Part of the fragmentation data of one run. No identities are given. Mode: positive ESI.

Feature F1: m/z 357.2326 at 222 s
90.053: 6; 105.031: 37; 137.055: 7; 143.109: 13; 161.054: 12; 163.072: 100; 167.101: 7; 181.046: 19; 195.075: 6; 199.086: 8; 205.114: 7; 214.061: 8; 215.017: 6; 225.102: 7; 231.050: 7; 233.058: 8; 241.123: 8; 258.135: 8; 290.058: 7; 315.180: 10; 355.075: 9; 355.282: 18

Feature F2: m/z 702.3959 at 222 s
138.063: 18; 163.072: 53; 164.075: 15; 167.066: 13; 253.085: 10; 279.038: 10; 282.090: 12; 339.194: 11; 365.143: 41; 386.174: 13; 387.092: 12; 389.058: 11; 389.111: 15; 389.199: 10; 404.998: 12; 430.213: 10; 431.085: 15; 459.134: 10; 476.113: 10; 505.154: 10; 535.047: 11; 702.397: 100

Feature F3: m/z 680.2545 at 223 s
337.102: 45; 338.106: 9; 365.134: 100; 366.135: 22

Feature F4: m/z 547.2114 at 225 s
211.077: 4; 233.073: 11; 234.075: 6; 235.126: 5; 247.086: 5; 307.146: 9; 337.102: 100; 338.103: 22; 547.216: 20

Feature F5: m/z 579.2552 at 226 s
265.139: 100; 266.142: 11; 267.120: 5; 267.153: 24; 337.105: 38; 338.105: 8; 365.137: 7; 366.147: 4

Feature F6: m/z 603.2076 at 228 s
137.097: 4; 163.070: 7; 181.048: 10; 193.161: 4; 205.083: 6; 236.105: 4; 237.025: 6; 261.109: 7; 265.135: 5; 287.160: 3; 289.100: 8; 291.116: 38; 293.129: 5; 301.090: 5; 309.093: 4; 309.183: 4; 311.132: 4; 337.105: 11; 365.137: 21; 440.141: 10; 441.153: 9; 603.205: 100

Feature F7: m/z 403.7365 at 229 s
133.079: 9; 176.145: 9; 177.111: 11; 190.060: 11; 201.082: 15; 206.064: 9; 215.062: 9; 225.137: 11; 233.072: 22; 235.127: 15; 247.091: 11; 272.149: 100; 273.149: 10; 281.111: 9; 313.157: 10; 329.007: 10; 342.184: 11; 350.174: 10; 353.104: 10; 354.109: 15; 383.143: 9; 387.202: 12

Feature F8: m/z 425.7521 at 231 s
133.081: 100; 133.102: 18; 149.063: 15; 166.087: 12; 167.066: 28; 173.073: 19; 177.110: 30; 180.985: 21; 196.067: 12; 203.052: 13; 221.148: 15; 225.142: 23; 232.068: 28; 239.142: 13; 251.124: 16; 283.173: 25; 285.176: 11; 294.066: 15; 335.159: 15; 342.094: 13; 365.142: 14; 424.238: 11

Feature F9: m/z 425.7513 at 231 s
89.054: 64; 124.077: 30; 133.083: 89; 147.112: 22; 149.057: 32; 153.077: 22; 162.979: 27; 167.068: 100; 177.107: 75; 180.986: 26; 209.078: 30; 221.138: 26; 232.065: 20; 233.099: 22; 263.098: 23; 294.123: 33; 303.089: 20; 314.111: 26; 328.204: 22; 337.959: 25; 423.204: 24; 424.199: 24

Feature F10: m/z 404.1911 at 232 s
173.067: 22; 174.071: 11; 237.057: 4; 272.147: 100; 273.129: 6; 273.146: 7

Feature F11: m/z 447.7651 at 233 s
89.055: 62; 124.078: 18; 133.081: 66; 144.074: 22; 177.109: 100; 179.065: 22; 213.019: 18; 221.114: 19; 221.136: 19; 223.071: 19; 225.083: 21; 253.054: 19; 261.035: 30; 261.114: 19; 263.082: 22; 267.052: 27; 268.150: 20; 283.169: 28; 343.096: 22; 419.213: 19; 445.152: 19; 445.272: 26

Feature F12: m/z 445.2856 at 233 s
89.055: 26; 133.082: 100; 155.095: 17; 164.074: 8; 177.108: 32; 188.100: 10; 197.039: 9; 228.055: 8; 233.075: 32; 250.106: 9; 263.074: 11; 267.045: 8; 277.091: 8; 279.051: 11; 283.174: 16; 303.089: 8; 317.100: 14; 327.034: 9; 328.051: 9; 347.160: 10; 427.230: 14; 443.739: 10

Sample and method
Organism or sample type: Homo sapiens
Mass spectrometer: maXis
Study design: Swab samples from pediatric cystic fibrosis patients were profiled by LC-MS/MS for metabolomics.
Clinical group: pediatric cystic fibrosis
Method: maXis LC-MS/MS
Project: Pediatric CF samples
Accession: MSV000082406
